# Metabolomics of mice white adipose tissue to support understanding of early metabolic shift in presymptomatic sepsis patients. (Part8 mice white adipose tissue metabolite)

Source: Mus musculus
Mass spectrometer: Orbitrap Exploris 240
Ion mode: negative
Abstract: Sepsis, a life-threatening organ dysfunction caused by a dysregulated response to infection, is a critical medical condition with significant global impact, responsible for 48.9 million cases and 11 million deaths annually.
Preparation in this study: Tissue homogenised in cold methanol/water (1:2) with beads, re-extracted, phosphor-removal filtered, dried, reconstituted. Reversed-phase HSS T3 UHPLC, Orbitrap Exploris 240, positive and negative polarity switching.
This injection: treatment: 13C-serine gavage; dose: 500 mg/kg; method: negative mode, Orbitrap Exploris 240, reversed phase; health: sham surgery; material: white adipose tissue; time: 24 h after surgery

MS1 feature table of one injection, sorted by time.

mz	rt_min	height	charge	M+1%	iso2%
87.925	8.65	3.1e4	-	-	-
170.910	8.66	6.7e4	-	-	-
212.882	8.66	5.4e4	-	-	-
205.883	8.66	4.9e4	-	-	-
274.960	8.66	3.6e4	-	-	-
390.872	8.66	3.6e4	-	-	-
126.905	8.66	2.8e4	-	-	-
223.901	8.67	1.0e5	-	-	-
281.902	8.67	7.8e4	-	-	-
191.860	8.67	6.0e4	-	-	-
342.854	8.67	4.9e4	-	-	-
468.817	8.67	4.3e4	-	-	-
669.750	8.67	3.9e4	-	-	-
302.874	8.67	3.7e4	-	-	-
654.805	8.67	3.4e4	-	-	-
474.193	8.67	2.9e4	-	-	-
259.919	8.67	2.9e4	-	-	-
244.884	8.67	2.6e4	-	-	-
163.897	8.68	1.1e5	-	-	-
123.878	8.68	1.0e5	-	-	-
99.926	8.68	9.5e4	-	-	-
121.905	8.68	7.2e4	-	-	-
178.911	8.68	5.4e4	-	-	-
526.851	8.68	5.3e4	-	-	-
127.942	8.68	5.0e4	-	-	-
83.931	8.68	4.2e4	-	-	-
146.884	8.68	3.5e4	-	-	-
132.923	8.68	3.2e4	-	-	-
191.946	8.68	2.9e4	-	-	-
448.132	8.69	8.9e4	-	-	-
458.161	8.69	8.3e4	-	-	-
172.894	8.69	4.6e4	-	-	-
738.767	8.69	4.5e4	-	-	-
221.842	8.69	3.9e4	-	-	-
402.851	8.69	3.1e4	-	-	-
251.938	8.70	4.2e4	-	-	-
598.854	8.70	3.9e4	-	-	-
136.984	8.70	3.9e4	-	-	-
403.849	8.70	3.5e4	-	-	-
437.814	8.70	3.4e4	-	-	-
507.876	8.70	3.4e4	-	-	-
330.899	8.70	3.3e4	-	-	-
576.863	8.70	3.1e4	-	-	-
470.838	8.71	8.2e4	-	-	-
524.775	8.71	5.2e4	-	-	-
284.878	8.71	4.2e4	-	-	-
660.824	8.71	3.8e4	-	-	-
573.789	8.71	3.5e4	-	-	-
744.784	8.71	3.5e4	-	-	-
519.778	8.71	3.4e4	-	-	-
324.908	8.71	3.4e4	-	-	-
333.864	8.71	3.3e4	-	-	-
343.893	8.71	3.1e4	-	-	-
602.765	8.71	2.9e4	-	-	-
102.934	8.72	7.0e4	-	-	-
353.849	8.72	7.0e4	-	-	-
440.886	8.72	6.4e4	-	-	-
489.825	8.72	5.1e4	-	-	-
446.906	8.72	5.1e4	-	-	-
517.779	8.72	3.6e4	-	-	-
288.937	8.72	3.6e4	-	-	-
464.880	8.72	3.3e4	-	-	-
372.901	8.72	3.3e4	-	-	-
204.974	8.72	3.1e4	-	-	-
303.913	8.73	1.3e5	-	-	-
219.951	8.73	8.7e4	-	-	-
247.902	8.73	7.8e4	-	-	-
536.805	8.73	7.3e4	-	-	-
224.909	8.73	3.8e4	-	-	-
263.866	8.73	3.8e4	-	-	-
474.781	8.73	3.5e4	-	-	-
538.826	8.73	3.0e4	-	-	-
443.831	8.75	1.3e5	-	-	-
539.825	8.75	3.5e4	-	-	-
193.997	8.75	2.7e4	-	-	-
218.868	8.75	2.7e4	-	-	-
160.976	8.76	3.9e4	-	-	-
147.939	8.76	3.2e4	-	-	-
380.922	8.77	3.4e4	-	-	-
395.903	8.78	1.2e5	-	-	-
388.155	8.78	9.5e4	-	-	-
412.192	8.78	9.5e4	-	-	-
392.907	8.78	6.0e4	-	-	-
715.201	8.79	1.0e5	-	-	-
102.933	8.79	8.0e4	-	-	-
113.989	8.80	1.2e5	-	-	-
509.236	8.80	1.2e5	-	-	-
217.952	8.80	1.2e5	-	-	-
561.232	8.80	1.1e5	-	-	-
131.944	8.80	1.1e5	-	-	-
390.907	8.80	1.1e5	-	-	-
326.188	8.80	1.1e5	-	-	-
566.242	8.80	1.1e5	-	-	-
553.212	8.80	9.5e4	-	-	-
114.329	8.80	9.3e4	-	-	-
687.193	8.80	8.9e4	-	-	-
562.182	8.80	8.9e4	-	-	-
656.165	8.80	7.9e4	-	-	-
935.513	8.80	7.1e4	-	-	-
118.993	8.80	6.2e4	-	-	-
293.178	8.80	5.2e4	-	-	-
343.995	8.81	1.1e5	-	-	-
185.947	8.81	1.1e5	-	-	-
229.937	8.81	1.1e5	-	-	-
564.197	8.81	1.1e5	-	-	-
102.828	8.81	1.1e5	-	-	-
936.516	8.81	1.1e5	-	-	-
353.200	8.81	1.1e5	-	-	-
530.205	8.81	1.1e5	-	-	-
555.239	8.81	1.0e5	-	-	-
881.577	8.81	1.0e5	-	-	-
186.934	8.81	9.8e4	-	-	-
555.196	8.81	9.6e4	-	-	-
159.887	8.81	8.7e4	-	-	-
669.161	8.81	8.7e4	-	-	-
442.166	8.81	8.5e4	-	-	-
948.483	8.81	8.3e4	-	-	-
615.195	8.81	8.0e4	-	-	-
189.940	8.81	5.6e4	-	-	-
611.155	8.82	1.0e5	-	-	-
793.136	8.82	8.8e4	-	-	-
495.267	8.82	8.1e4	-	-	-
175.942	8.82	7.8e4	-	-	-
187.097	8.82	7.7e4	-	-	-
647.132	8.82	7.6e4	-	-	-
248.922	8.82	6.9e4	-	-	-
761.198	8.83	1.0e5	-	-	-
574.145	8.83	9.8e4	-	-	-
726.150	8.83	8.1e4	-	-	-
561.175	8.83	7.9e4	-	-	-
574.225	8.83	7.1e4	-	-	-
141.936	8.83	5.7e4	-	-	-
692.205	8.84	1.3e5	-	-	-
300.920	8.84	1.1e5	-	-	-
393.250	8.84	9.1e4	-	-	-
446.162	8.85	1.2e5	-	-	-
92.920	8.85	9.1e4	-	-	-
101.981	8.85	5.9e4	-	-	-
152.978	8.85	3.5e4	-	-	-
377.162	8.87	1.2e5	-	-	-
445.149	8.87	9.7e4	-	-	-
390.871	8.88	3.6e4	-	-	-
407.879	8.88	2.8e4	-	-	-
223.901	8.89	1.0e5	-	-	-
250.884	8.89	4.4e4	-	-	-
417.849	8.89	4.1e4	-	-	-
604.792	8.89	3.2e4	-	-	-
305.910	8.90	3.8e4	-	-	-
314.848	8.90	3.3e4	-	-	-
384.936	8.91	4.9e4	-	-	-
497.850	8.91	4.8e4	-	-	-
257.919	8.91	4.0e4	-	-	-
660.824	8.91	3.7e4	-	-	-
355.849	8.91	3.4e4	-	-	-
320.834	8.91	3.2e4	-	-	-
343.893	8.91	2.9e4	-	-	-
488.778	8.91	2.7e4	-	-	-
654.807	8.91	2.7e4	-	-	-
219.950	8.92	7.0e4	-	-	-
187.889	8.92	3.7e4	-	-	-
276.896	8.92	3.4e4	-	-	-
171.886	8.92	3.3e4	-	-	-
398.887	8.92	2.6e4	-	-	-
530.025	8.93	7.0e4	-	-	-
218.952	8.93	3.2e4	-	-	-
468.816	8.93	3.2e4	-	-	-
223.951	8.93	3.1e4	-	-	-
260.902	8.93	2.9e4	-	-	-
204.974	8.93	2.8e4	-	-	-
544.998	8.94	9.2e4	-	-	-
102.934	8.94	8.7e4	-	-	-
600.007	8.94	5.9e4	-	-	-
219.845	8.94	5.1e4	-	-	-
147.939	8.94	4.7e4	-	-	-
290.890	8.94	3.5e4	-	-	-
181.907	8.94	2.8e4	-	-	-
538.801	8.94	2.7e4	-	-	-
678.797	8.94	2.6e4	-	-	-
342.854	8.95	4.6e4	-	-	-
237.873	8.95	4.4e4	-	-	-
357.922	8.95	3.3e4	-	-	-
184.890	8.95	2.7e4	-	-	-
203.074	8.95	2.7e4	-	-	-
457.099	8.96	1.2e5	-	-	-
396.146	8.96	1.1e5	-	-	-
515.131	8.96	4.8e4	-	-	-
793.691	8.96	3.8e4	-	-	-
394.818	8.96	3.6e4	-	-	-
603.030	8.96	3.4e4	-	-	-
274.960	8.96	3.4e4	-	-	-
532.789	8.96	3.1e4	-	-	-
414.851	8.96	3.0e4	-	-	-
167.924	8.96	2.8e4	-	-	-
447.144	8.97	1.1e5	-	-	-
593.075	8.97	6.3e4	-	-	-
212.921	8.97	4.5e4	-	-	-
673.743	8.97	3.9e4	-	-	-
199.894	8.97	2.7e4	-	-	-
146.884	8.97	2.7e4	-	-	-
525.087	8.99	8.5e4	-	-	-
661.063	8.99	6.5e4	-	-	-
172.909	8.99	4.7e4	-	-	-
222.901	8.99	4.6e4	-	-	-
657.749	8.99	4.4e4	-	-	-
209.919	8.99	4.1e4	-	-	-
165.844	8.99	4.0e4	-	-	-
221.842	8.99	4.0e4	-	-	-
556.817	8.99	3.7e4	-	-	-
156.895	8.99	3.4e4	-	-	-
166.994	8.99	3.0e4	-	-	-
323.169	8.99	2.9e4	-	-	-
157.863	8.99	2.8e4	-	-	-
657.717	8.99	2.8e4	-	-	-
227.887	8.99	2.7e4	-	-	-
126.874	9.00	4.1e4	-	-	-
515.823	9.00	3.0e4	-	-	-
739.004	9.00	2.9e4	-	-	-
271.874	9.00	2.9e4	-	-	-
679.704	9.01	3.1e4	-	-	-
480.811	9.02	4.9e4	-	-	-
214.880	9.02	4.7e4	-	-	-
624.755	9.02	3.9e4	-	-	-
624.707	9.02	3.7e4	-	-	-
748.724	9.02	3.4e4	-	-	-
244.884	9.02	2.7e4	-	-	-
159.008	9.02	2.7e4	-	-	-
219.951	9.03	9.0e4	-	-	-
235.858	9.03	5.9e4	-	-	-
309.857	9.03	5.1e4	-	-	-
766.695	9.03	4.2e4	-	-	-
266.896	9.03	4.1e4	-	-	-
178.904	9.03	3.8e4	-	-	-
174.951	9.04	3.7e4	-	-	-
330.899	9.04	3.3e4	-	-	-
535.807	9.04	3.0e4	-	-	-
398.072	9.05	1.2e5	-	-	-
410.098	9.05	5.8e4	-	-	-
293.179	9.05	5.4e4	-	-	-
270.971	9.05	4.2e4	-	-	-
400.069	9.06	8.0e4	-	-	-
431.107	9.06	7.3e4	-	-	-
463.890	9.06	3.3e4	-	-	-
654.805	9.06	3.2e4	-	-	-
187.098	9.06	3.1e4	-	-	-
179.903	9.06	2.9e4	-	-	-
438.178	9.07	6.4e4	-	-	-
489.175	9.07	5.9e4	-	-	-
349.867	9.07	4.7e4	-	-	-
118.993	9.07	4.3e4	-	-	-
484.135	9.07	4.3e4	-	-	-
672.780	9.07	4.3e4	-	-	-
492.167	9.07	4.1e4	-	-	-
474.781	9.07	4.0e4	-	-	-
380.922	9.07	3.8e4	-	-	-
690.750	9.07	3.6e4	-	-	-
403.850	9.07	3.1e4	-	-	-
251.938	9.07	3.1e4	-	-	-
339.838	9.07	2.6e4	-	-	-
550.126	9.08	6.6e4	-	-	-
417.208	9.08	6.5e4	-	-	-
421.188	9.08	6.2e4	-	-	-
434.137	9.08	5.7e4	-	-	-
383.221	9.08	5.7e4	-	-	-
508.086	9.08	5.4e4	-	-	-
510.083	9.08	5.3e4	-	-	-
308.864	9.08	4.8e4	-	-	-
499.129	9.08	4.7e4	-	-	-
508.135	9.08	4.5e4	-	-	-
490.169	9.08	4.5e4	-	-	-
480.140	9.08	4.3e4	-	-	-
384.874	9.08	4.3e4	-	-	-
202.929	9.08	4.2e4	-	-	-
592.092	9.08	3.8e4	-	-	-
727.994	9.08	3.6e4	-	-	-
130.984	9.08	3.5e4	-	-	-
214.926	9.08	3.4e4	-	-	-
102.934	9.09	7.4e4	-	-	-
738.023	9.09	7.2e4	-	-	-
444.166	9.09	5.5e4	-	-	-
327.831	9.09	5.3e4	-	-	-
233.890	9.09	4.1e4	-	-	-
518.163	9.09	3.6e4	-	-	-
437.814	9.09	2.8e4	-	-	-
455.188	9.11	5.3e4	-	-	-
498.104	9.11	4.7e4	-	-	-
407.879	9.11	4.2e4	-	-	-
468.817	9.11	3.7e4	-	-	-
573.789	9.11	3.7e4	-	-	-
343.894	9.11	2.9e4	-	-	-
231.871	9.12	5.1e4	-	-	-
452.923	9.12	4.2e4	-	-	-
184.890	9.12	3.1e4	-	-	-
221.940	9.12	2.7e4	-	-	-
462.878	9.13	6.8e4	-	-	-
260.917	9.13	5.0e4	-	-	-
522.192	9.14	1.3e5	1	22	61
187.889	9.14	2.7e4	-	-	-
535.807	9.15	3.5e4	-	-	-
410.812	9.15	3.4e4	-	-	-
474.192	9.15	3.0e4	-	-	-
555.226	9.16	5.8e4	-	-	-
464.803	9.16	5.5e4	-	-	-
507.876	9.16	3.1e4	-	-	-
778.711	9.16	3.1e4	-	-	-
402.851	9.16	3.0e4	-	-	-
223.901	9.17	1.1e5	-	-	-
175.962	9.17	5.6e4	-	-	-
209.919	9.17	3.8e4	-	-	-
292.883	9.17	3.0e4	-	-	-
219.951	9.18	8.5e4	-	-	-
496.790	9.18	4.6e4	-	-	-
251.938	9.18	4.2e4	-	-	-
608.736	9.18	3.5e4	-	-	-
174.865	9.18	3.2e4	-	-	-
114.949	9.18	3.1e4	-	-	-
119.033	9.18	3.0e4	-	-	-
159.008	9.18	2.7e4	-	-	-
530.792	9.18	2.6e4	-	-	-
557.202	9.19	1.1e5	-	-	-
506.204	9.19	1.0e5	-	-	-
567.157	9.19	6.1e4	-	-	-
406.122	9.19	5.4e4	-	-	-
635.145	9.19	5.1e4	-	-	-
171.886	9.19	4.8e4	-	-	-
228.897	9.19	3.5e4	-	-	-
189.940	9.19	3.0e4	-	-	-
195.855	9.19	2.8e4	-	-	-
182.902	9.19	2.7e4	-	-	-
172.894	9.20	5.6e4	-	-	-
256.868	9.20	3.7e4	-	-	-
130.984	9.20	3.7e4	-	-	-
141.868	9.20	3.3e4	-	-	-
147.942	9.20	3.2e4	-	-	-
591.763	9.20	3.2e4	-	-	-
363.882	9.20	2.9e4	-	-	-
223.951	9.20	2.9e4	-	-	-
136.906	9.20	2.8e4	-	-	-
102.933	9.21	6.7e4	-	-	-
181.907	9.21	4.7e4	-	-	-
188.888	9.21	4.7e4	-	-	-
416.150	9.21	4.2e4	-	-	-
124.891	9.21	3.8e4	-	-	-
131.944	9.21	3.4e4	-	-	-
256.921	9.21	3.2e4	-	-	-
271.874	9.21	2.7e4	-	-	-
349.903	9.23	5.1e4	-	-	-
271.228	9.23	4.4e4	-	-	-
238.858	9.23	4.1e4	-	-	-
285.853	9.23	4.0e4	-	-	-
483.792	9.23	3.8e4	-	-	-
515.823	9.23	3.7e4	-	-	-
203.074	9.23	3.7e4	-	-	-
793.692	9.23	3.6e4	-	-	-
472.812	9.23	2.8e4	-	-	-
178.949	9.23	2.7e4	-	-	-
191.932	9.24	5.6e4	-	-	-
756.740	9.24	3.6e4	-	-	-
290.890	9.24	3.1e4	-	-	-
324.908	9.25	4.0e4	-	-	-
690.749	9.25	4.0e4	-	-	-
480.103	9.26	1.2e5	-	-	-
219.951	9.26	6.9e4	-	-	-
436.046	9.26	5.3e4	-	-	-
112.988	9.26	4.7e4	-	-	-
476.088	9.26	4.4e4	-	-	-
486.117	9.26	3.5e4	-	-	-
699.962	9.27	1.1e5	-	-	-
520.161	9.27	9.0e4	-	-	-
431.107	9.27	8.5e4	-	-	-
510.132	9.27	8.4e4	-	-	-
564.061	9.27	6.2e4	-	-	-
470.074	9.27	6.0e4	-	-	-
423.075	9.27	6.0e4	-	-	-
434.049	9.27	5.8e4	-	-	-
447.092	9.27	5.4e4	-	-	-
472.071	9.27	5.2e4	-	-	-
461.178	9.27	4.9e4	-	-	-
189.940	9.27	3.2e4	-	-	-
321.872	9.27	2.7e4	-	-	-
330.886	9.27	2.7e4	-	-	-
402.065	9.28	5.4e4	-	-	-
340.203	9.28	3.9e4	-	-	-
344.864	9.28	3.1e4	-	-	-
489.825	9.29	4.5e4	-	-	-
327.906	9.29	4.3e4	-	-	-
187.098	9.29	3.1e4	-	-	-
187.873	9.29	2.7e4	-	-	-
215.862	9.29	2.7e4	-	-	-
530.793	9.30	3.8e4	-	-	-
669.749	9.30	3.8e4	-	-	-
309.174	9.30	3.4e4	-	-	-
538.801	9.30	2.9e4	-	-	-
250.145	9.31	8.7e4	-	-	-
371.291	9.31	5.2e4	-	-	-
121.923	9.31	3.8e4	-	-	-
744.784	9.31	3.5e4	-	-	-
221.842	9.31	3.3e4	-	-	-
276.896	9.31	2.9e4	-	-	-
263.866	9.32	3.6e4	-	-	-
306.859	9.32	2.8e4	-	-	-
